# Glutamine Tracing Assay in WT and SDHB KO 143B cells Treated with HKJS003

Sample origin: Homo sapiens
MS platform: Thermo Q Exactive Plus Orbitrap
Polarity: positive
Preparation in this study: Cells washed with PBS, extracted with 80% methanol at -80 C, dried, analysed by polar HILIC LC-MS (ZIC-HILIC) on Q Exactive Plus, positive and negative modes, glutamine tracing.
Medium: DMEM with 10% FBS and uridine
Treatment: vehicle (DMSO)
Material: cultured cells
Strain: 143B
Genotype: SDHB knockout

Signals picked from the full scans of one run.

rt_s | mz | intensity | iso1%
440 | 74.024 | 1.5e5 | -
440 | 112.076 | 1.5e5 | -
440 | 204.009 | 1.3e5 | -
440 | 102.055 | 1.2e5 | -
440 | 213.123 | 1.2e5 | -
440 | 257.154 | 1.0e5 | -
440 | 414.178 | 7.7e4 | -
440 | 256.157 | 6.9e4 | -
440 | 226.128 | 6.8e4 | -
440 | 164.930 | 4.1e4 | -
440 | 279.101 | 3.1e4 | -
441 | 147.022 | 1.5e5 | -
441 | 75.027 | 8.9e4 | -
441 | 474.292 | 7.5e4 | -
441 | 156.150 | 5.8e4 | -
441 | 402.144 | 3.8e4 | -
441 | 130.163 | 3.3e4 | -
441 | 89.073 | 3.0e4 | -
443 | 286.130 | 3.6e5 | -
443 | 224.113 | 1.3e5 | -
443 | 253.143 | 9.0e4 | -
443 | 96.922 | 6.8e4 | -
443 | 531.408 | 3.9e4 | -
443 | 192.138 | 3.9e4 | -
443 | 180.102 | 3.6e4 | -
443 | 127.039 | 3.2e4 | -
443 | 389.215 | 3.1e4 | -
443 | 268.119 | 3.0e4 | -
443 | 191.130 | 2.7e4 | -
444 | 291.022 | 3.4e5 | -
444 | 203.103 | 2.3e5 | -
444 | 277.089 | 1.7e5 | -
444 | 255.135 | 1.1e5 | -
444 | 279.119 | 8.2e4 | -
444 | 247.129 | 6.7e4 | -
444 | 208.120 | 5.5e4 | -
444 | 285.014 | 5.0e4 | -
444 | 166.046 | 4.5e4 | -
444 | 348.980 | 4.2e4 | -
444 | 89.060 | 3.8e4 | -
